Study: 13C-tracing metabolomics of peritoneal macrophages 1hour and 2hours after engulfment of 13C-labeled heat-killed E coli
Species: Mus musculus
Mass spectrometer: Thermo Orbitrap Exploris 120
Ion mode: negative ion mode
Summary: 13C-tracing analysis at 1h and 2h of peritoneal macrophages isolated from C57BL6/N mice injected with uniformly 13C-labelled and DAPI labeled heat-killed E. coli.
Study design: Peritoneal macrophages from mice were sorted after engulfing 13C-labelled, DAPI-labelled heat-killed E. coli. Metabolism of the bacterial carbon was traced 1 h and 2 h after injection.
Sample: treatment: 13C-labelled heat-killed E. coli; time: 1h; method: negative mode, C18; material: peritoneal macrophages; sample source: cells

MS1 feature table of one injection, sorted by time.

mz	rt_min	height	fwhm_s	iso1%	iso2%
495.318	3.03	2.4e5	2	-	-
301.239	3.03	1.9e5	3	-	-
341.169	3.03	1.7e5	3	-	-
160.938	3.03	1.6e5	4	-	-
65.170	3.03	1.3e5	3	-	-
816.575	3.03	8.8e4	2	-	-
889.581	3.03	8.0e4	3	-	-
446.171	3.03	7.5e4	4	-	-
601.355	3.04	3.6e5	36	-	-
420.153	3.04	3.1e5	40	-	-
313.192	3.04	3.0e5	2	-	-
341.044	3.04	1.1e5	12	-	-
407.060	3.04	1.1e5	6	-	-
613.560	3.04	1.0e5	3	-	-
127.841	3.04	8.9e4	38	-	-
65.482	3.04	8.2e4	12	-	-
367.247	3.04	2.5e5	3	-	-
899.602	3.04	1.9e5	2	-	-
435.164	3.04	1.6e5	5	-	-
423.145	3.04	1.0e5	6	-	-
587.324	3.04	6.9e4	2	-	-
713.493	3.05	1.1e5	8	-	-
91.567	3.05	7.7e4	13	-	-
700.988	3.05	7.2e4	2	-	-
583.398	3.05	9.2e4	3	-	-
275.060	3.05	8.5e4	4	-	-
445.256	3.06	1.4e5	5	-	-
657.459	3.06	8.2e4	5	-	-
681.543	3.06	2.1e5	11	-	-
623.215	3.06	9.2e4	2	-	-
714.428	3.06	7.5e4	3	-	-
204.967	3.06	6.2e4	1	-	-
389.327	3.07	1.7e5	2	-	-
114.949	3.07	1.3e5	9	-	-
538.396	3.07	1.1e5	8	-	-
187.098	3.07	1.1e5	9	-	-
97.328	3.07	9.4e4	2	-	-
464.315	3.07	9.3e4	7	-	-
112.015	3.07	8.9e4	4	-	-
849.645	3.07	8.3e4	4	-	-
317.225	3.07	3.9e5	2	-	-
710.472	3.07	1.2e5	3	-	-
365.289	3.07	1.1e5	3	-	-
771.532	3.07	8.0e4	3	-	-
75.395	3.07	7.8e4	1	-	-
168.989	3.07	7.7e4	2	-	-
75.009	3.07	6.7e4	2	-	-
439.284	3.07	6.6e4	2	-	-
377.237	3.08	2.3e5	2	-	-
319.223	3.08	1.7e5	3	-	-
389.325	3.08	1.6e5	2	-	-
411.288	3.08	1.3e5	5	-	-
715.423	3.08	1.1e5	5	-	-
547.422	3.08	1.1e5	2	-	-
792.577	3.08	9.5e4	2	-	-
367.256	3.08	4.6e5	5	-	-
341.168	3.08	1.6e5	2	-	-
255.088	3.08	1.0e5	5	-	-
755.642	3.08	7.9e4	3	-	-
177.913	3.09	4.3e5	43	-	-
202.970	3.09	1.7e5	9	-	-
777.563	3.09	1.3e5	6	-	-
481.115	3.09	1.1e5	3	-	-
127.341	3.09	1.7e5	4	-	-
169.834	3.09	1.3e5	2	-	-
712.988	3.09	1.2e5	6	-	-
411.234	3.09	9.8e4	11	-	-
121.016	3.09	9.6e4	3	-	-
866.547	3.09	8.2e4	3	-	-
80.391	3.09	6.2e4	3	-	-
91.317	3.10	2.7e5	2	-	-
367.246	3.10	2.6e5	5	-	-
159.942	3.10	1.3e5	32	-	-
745.559	3.10	1.2e5	5	-	-
91.816	3.10	1.0e5	4	-	-
375.302	3.10	8.8e4	2	-	-
536.406	3.10	8.7e4	2	-	-
377.086	3.10	7.7e4	1	-	-
511.334	3.10	1.5e5	14	-	-
505.206	3.10	1.2e5	6	-	-
820.540	3.10	7.6e4	3	-	-
149.995	3.10	1.3e5	10	-	-
768.550	3.10	1.1e5	12	-	-
615.359	3.10	9.5e4	2	-	-
791.403	3.10	8.5e4	2	-	-
134.897	3.11	4.6e5	2	-	-
345.168	3.11	3.4e5	29	-	-
146.997	3.11	2.7e5	7	-	-
134.891	3.11	1.5e5	2	-	-
128.035	3.11	1.1e5	16	-	-
834.530	3.11	1.1e5	5	-	-
343.181	3.11	8.7e4	2	-	-
365.292	3.11	8.1e4	2	-	-
75.395	3.11	6.6e4	2	-	-
281.129	3.11	6.3e4	2	-	-
365.251	3.11	5.7e5	11	12	48
123.902	3.11	3.4e5	22	-	-
844.644	3.11	1.7e5	9	-	-
822.559	3.11	1.3e5	2	-	-
700.988	3.11	1.2e5	5	-	-
445.248	3.11	9.3e4	4	-	-
103.040	3.11	7.2e4	2	-	-
365.279	3.12	5.6e5	5	-	-
483.328	3.12	3.2e5	26	26	-
91.317	3.12	2.9e5	3	-	-
823.646	3.12	1.9e5	3	-	-
351.231	3.12	1.5e5	10	-	-
737.493	3.12	1.3e5	4	-	-
515.362	3.12	1.0e5	5	-	-
173.046	3.12	8.7e4	2	-	-
81.949	3.12	8.5e4	8	-	-
443.269	3.12	7.2e4	2	-	-
752.524	3.12	1.4e5	6	-	-
125.900	3.12	1.4e5	5	-	-
327.180	3.12	1.2e5	3	-	-
338.237	3.12	1.0e5	4	-	-
168.989	3.12	9.1e4	4	-	-
820.499	3.12	8.8e4	2	-	-
187.061	3.12	7.6e4	3	-	-
129.056	3.12	7.3e4	3	-	-
369.268	3.13	5.5e5	7	-	-
687.542	3.13	1.3e5	6	-	-
734.435	3.13	1.2e5	9	-	-
344.170	3.13	2.4e5	10	-	-
545.238	3.13	2.0e5	35	-	-
453.271	3.13	1.2e5	5	-	-
773.634	3.13	9.1e4	2	-	-
126.905	3.13	8.6e4	6	-	-
525.357	3.13	7.9e4	3	-	-
753.549	3.13	7.2e4	4	-	-
167.837	3.14	1.3e5	9	-	-
575.248	3.14	1.2e5	8	-	-
72.607	3.14	7.7e4	4	-	-
650.521	3.14	7.6e4	3	-	-
166.994	3.14	7.3e4	4	-	-
403.138	3.14	3.6e5	44	-	-
659.379	3.14	3.4e5	21	-	-
389.292	3.14	2.5e5	2	-	-
846.561	3.14	1.3e5	13	-	-
826.559	3.14	1.2e5	8	-	-
407.266	3.14	1.1e5	2	-	-
97.328	3.14	1.0e5	1	-	-
96.922	3.14	9.8e4	3	-	-
779.578	3.14	9.3e4	2	-	-
768.512	3.14	8.4e4	4	-	-
229.067	3.14	7.8e4	2	-	-
82.972	3.14	7.2e4	2	-	-
83.025	3.14	3.6e5	1	-	-
127.341	3.14	1.5e5	1	-	-
307.264	3.14	1.1e5	2	-	-
365.227	3.14	7.0e4	2	-	-
365.289	3.15	1.7e5	2	-	-
842.628	3.15	1.6e5	12	-	-
849.644	3.15	1.5e5	6	-	-
511.340	3.15	1.4e5	4	-	-
112.999	3.15	1.3e5	9	-	-
514.369	3.15	1.1e5	3	-	-
315.254	3.15	1.0e5	6	-	-
735.519	3.15	9.3e4	2	-	-
275.059	3.15	9.2e4	4	-	-
583.399	3.15	9.0e4	5	-	-
363.249	3.15	8.0e4	2	-	-
365.279	3.15	5.3e5	7	-	-
681.552	3.15	2.5e5	8	-	-
513.303	3.15	1.2e5	11	-	-
725.532	3.15	1.0e5	4	-	-
457.275	3.15	9.4e4	6	-	-
127.341	3.16	1.7e5	1	-	-
291.067	3.16	1.3e5	11	-	-
501.248	3.16	1.3e5	2	-	-
657.458	3.16	1.2e5	6	-	-
147.019	3.16	1.1e5	8	-	-
849.457	3.16	1.0e5	11	-	-
329.153	3.16	8.7e4	3	-	-
101.024	3.16	7.2e4	3	-	-
65.014	3.16	1.3e5	2	-	-
489.265	3.16	1.1e5	4	-	-
631.366	3.16	1.1e5	9	-	-
97.328	3.16	9.9e4	2	-	-
458.261	3.16	9.7e4	5	-	-
180.034	3.17	1.1e5	8	-	-
353.032	3.17	1.0e5	15	-	-
114.949	3.17	1.3e5	5	-	-
151.874	3.17	9.3e4	9	-	-
389.293	3.18	2.5e5	4	-	-
127.341	3.18	1.6e5	2	-	-
268.059	3.18	1.1e5	11	-	-
615.372	3.18	7.4e4	2	-	-
335.021	3.18	1.8e5	29	-	-
820.499	3.18	1.0e5	3	-	-
407.061	3.18	9.1e4	4	-	-
148.994	3.18	8.6e4	2	-	-
618.484	3.19	1.2e5	6	-	-
425.071	3.19	9.1e4	2	-	-
582.403	3.19	8.3e4	3	-	-
763.589	3.19	7.9e4	2	-	-
134.897	3.19	2.6e5	2	-	-
91.317	3.19	2.4e5	2	-	-
736.487	3.19	1.2e5	2	-	-
764.556	3.19	1.1e5	8	-	-
407.265	3.19	9.8e4	1	-	-
551.363	3.19	8.1e4	4	-	-
439.283	3.19	6.1e4	3	-	-
369.268	3.19	6.2e5	7	13	-
738.507	3.19	3.4e5	5	-	-
341.168	3.19	1.2e5	2	-	-
97.328	3.19	1.1e5	3	-	-
166.994	3.19	1.1e5	4	-	-
813.546	3.19	1.1e5	3	-	-
781.571	3.19	9.1e4	5	-	-
445.256	3.19	8.5e4	3	-	-
804.570	3.19	7.9e4	2	-	-
682.549	3.19	7.7e4	2	-	-
661.359	3.19	7.3e4	2	-	-
365.253	3.20	5.1e5	8	-	-
768.530	3.20	4.7e5	36	-	-
842.549	3.20	4.1e5	38	-	-
509.342	3.20	2.5e5	5	-	-
511.340	3.20	2.1e5	3	-	-
402.142	3.20	1.5e5	8	-	-
309.174	3.20	1.2e5	12	-	-
724.485	3.20	1.1e5	8	-	-
185.075	3.20	1.0e5	2	-	-
599.544	3.20	8.4e4	2	-	-
307.195	3.20	8.1e4	7	-	-
501.230	3.20	7.2e4	4	-	-
509.337	3.20	3.7e5	48	-	-
269.249	3.20	3.3e5	3	-	-
700.485	3.20	1.5e5	4	-	-
147.959	3.20	1.4e5	14	-	-
645.131	3.20	1.2e5	1	-	-
591.343	3.20	1.2e5	3	-	-
484.331	3.20	1.1e5	2	-	-
515.362	3.20	1.1e5	5	-	-
144.041	3.20	8.8e4	8	-	-
125.900	3.20	7.7e4	3	-	-
245.103	3.20	7.1e4	3	-	-
83.025	3.21	5.0e5	2	-	-
278.055	3.21	1.7e5	22	-	-
383.257	3.21	1.3e5	12	-	-
665.317	3.21	1.2e5	9	-	-
419.169	3.21	1.1e5	3	-	-
753.548	3.21	8.7e4	4	-	-
411.288	3.21	8.6e4	4	-	-
202.076	3.21	8.1e4	4	-	-
573.323	3.21	1.3e5	9	-	-
399.252	3.21	1.2e5	10	-	-
806.487	3.21	9.9e4	5	-	-
871.692	3.21	9.2e4	2	-	-
874.491	3.21	7.9e4	4	-	-
603.352	3.22	1.7e5	8	-	-
547.235	3.22	1.2e5	6	-	-
714.427	3.22	9.6e4	6	-	-
275.049	3.22	9.5e4	14	-	-
791.402	3.22	8.7e4	3	-	-
771.533	3.22	8.5e4	3	-	-
171.103	3.22	7.2e4	1	-	-
818.527	3.22	4.8e5	35	-	-
365.279	3.22	4.8e5	8	-	-
91.317	3.22	2.4e5	7	-	-
465.308	3.22	1.6e5	5	-	-
538.396	3.22	1.4e5	6	-	-
285.083	3.22	1.0e5	1	-	-
160.868	3.22	1.0e5	3	-	-
365.290	3.23	1.3e5	3	-	-
779.576	3.23	1.2e5	4	-	-
89.024	3.23	1.2e5	2	-	-
103.040	3.23	9.0e4	4	-	-
167.837	3.23	8.4e4	4	-	-
132.868	3.23	8.2e4	4	-	-
421.157	3.23	7.6e4	2	-	-
276.058	3.23	2.9e5	25	-	-
367.273	3.23	2.6e5	2	-	-
699.476	3.23	2.6e5	8	-	-
768.549	3.23	1.5e5	3	-	-
156.866	3.23	1.1e5	5	-	-
710.973	3.23	1.8e5	5	-	-
565.245	3.23	1.1e5	4	-	-
306.197	3.23	9.6e4	8	-	-
237.099	3.23	8.8e4	5	-	-
277.058	3.23	8.4e4	4	-	-
766.516	3.24	3.1e5	32	-	-
602.357	3.24	1.7e5	10	-	-
701.534	3.24	1.5e5	19	-	-
349.073	3.24	1.2e5	4	-	-
96.922	3.24	9.8e4	2	-	-
844.605	3.24	8.0e4	2	-	-
65.482	3.24	7.4e4	6	-	-
845.567	3.24	2.5e5	21	-	-
482.334	3.24	1.9e5	11	-	-
97.328	3.24	1.1e5	2	-	-
389.288	3.25	1.3e5	1	-	-
72.993	3.25	1.1e5	8	-	-
631.365	3.25	1.1e5	2	-	-
688.482	3.25	9.7e4	2	-	-
672.455	3.25	9.5e4	7	-	-
83.025	3.25	3.6e5	1	-	-
134.897	3.25	3.4e5	8	-	-
343.177	3.25	2.6e5	13	-	-
151.874	3.25	8.6e4	3	-	-
740.500	3.25	7.6e4	6	-	-
118.970	3.25	7.5e4	3	-	-
116.931	3.26	2.5e5	5	-	-
353.031	3.26	1.0e5	3	-	-
834.529	3.26	9.2e4	4	-	-
445.248	3.26	9.1e4	6	-	-
415.211	3.26	8.6e4	2	-	-
457.275	3.26	6.2e4	2	-	-
731.436	3.26	3.8e5	42	-	-
127.341	3.26	1.6e5	3	-	-
351.231	3.26	1.6e5	12	-	-
134.891	3.26	1.1e5	3	-	-
529.297	3.26	9.7e4	4	-	-
871.691	3.26	8.8e4	2	-	-
345.174	3.26	7.9e4	4	-	-
737.492	3.26	7.3e4	1	-	-
739.512	3.27	2.3e5	19	-	-
682.547	3.27	1.4e5	3	-	-
824.647	3.27	1.3e5	6	-	-
752.523	3.27	1.0e5	6	-	-
525.357	3.27	7.7e4	4	-	-
417.322	3.27	1.9e5	2	-	-
197.077	3.27	6.7e4	2	-	-
366.222	3.28	1.8e5	4	-	-
407.060	3.28	1.2e5	7	-	-
403.325	3.28	1.1e5	2	-	-
582.403	3.28	8.0e4	2	-	-
72.607	3.28	7.4e4	10	-	-
523.341	3.28	6.7e4	2	-	-
761.534	3.28	4.2e5	4	-	-
599.544	3.28	2.4e5	1	-	-
112.015	3.28	1.1e5	4	-	-
791.403	3.28	1.0e5	3	-	-
736.487	3.28	1.7e5	2	-	-
423.145	3.28	1.2e5	14	-	-
313.165	3.28	1.2e5	12	-	-
768.511	3.28	7.8e4	5	-	-
125.900	3.28	7.5e4	3	-	-
725.496	3.29	1.0e5	6	-	-
715.424	3.29	8.9e4	5	-	-
157.123	3.29	8.8e4	2	-	-
651.516	3.29	7.7e4	2	-	-
734.436	3.29	9.9e4	9	-	-
217.854	3.29	9.6e4	6	-	-
281.129	3.29	7.8e4	2	-	-
673.462	3.29	7.6e4	4	-	-
83.025	3.30	2.9e5	2	-	-
88.004	3.30	1.6e5	13	-	-
503.209	3.30	1.2e5	38	-	-
112.999	3.30	1.2e5	4	-	-
65.482	3.30	7.3e4	1	-	-
365.286	3.30	1.8e5	3	-	-
688.483	3.30	1.5e5	2	-	-
80.002	3.30	1.4e5	23	-	-
714.508	3.30	1.2e5	6	-	-
101.024	3.30	6.7e4	4	-	-
421.157	3.30	6.0e4	2	-	-
840.532	3.31	4.8e5	28	-	-
762.538	3.31	2.7e5	4	-	-
841.579	3.31	2.6e5	21	32	-
649.303	3.31	1.8e5	13	-	-
741.526	3.31	1.5e5	3	-	-
745.559	3.31	1.0e5	12	-	-
336.966	3.31	1.0e5	4	-	-
91.816	3.31	9.6e4	4	-	-
702.542	3.31	8.9e4	6	-	-
588.359	3.31	8.0e4	2	-	-
865.579	3.31	7.9e4	5	-	-
778.554	3.31	7.9e4	2	-	-
83.394	3.31	7.9e4	11	-	-
505.375	3.31	6.8e4	2	-	-
469.283	3.31	6.1e4	2	-	-
85.171	3.31	6.0e4	4	-	-
179.910	3.31	1.7e5	9	-	-
682.546	3.31	1.4e5	2	-	-
767.520	3.31	1.4e5	29	-	-
341.168	3.31	1.4e5	4	-	-
144.041	3.31	9.3e4	4	-	-
151.874	3.31	9.0e4	5	-	-
369.268	3.32	3.9e5	3	-	-
389.326	3.32	2.2e5	6	-	-
180.034	3.32	1.0e5	8	-	-
245.103	3.32	9.0e4	2	-	-
771.533	3.32	8.8e4	4	-	-
824.648	3.32	7.9e4	1	-	-
681.553	3.32	2.3e5	6	-	-
724.485	3.32	1.1e5	2	-	-
538.397	3.32	9.1e4	2	-	-
790.560	3.32	8.9e4	15	-	-
199.007	3.32	8.8e4	3	-	-
365.250	3.33	5.2e5	24	-	-
389.292	3.33	2.8e5	4	-	-
704.569	3.33	2.7e5	10	45	-
733.434	3.33	2.5e5	10	-	-
295.264	3.33	2.3e5	2	-	-
491.191	3.33	2.2e5	10	-	-
479.118	3.33	1.9e5	4	-	-
781.572	3.33	1.3e5	4	-	-
97.328	3.33	1.3e5	3	-	-
820.499	3.33	1.3e5	7	-	-
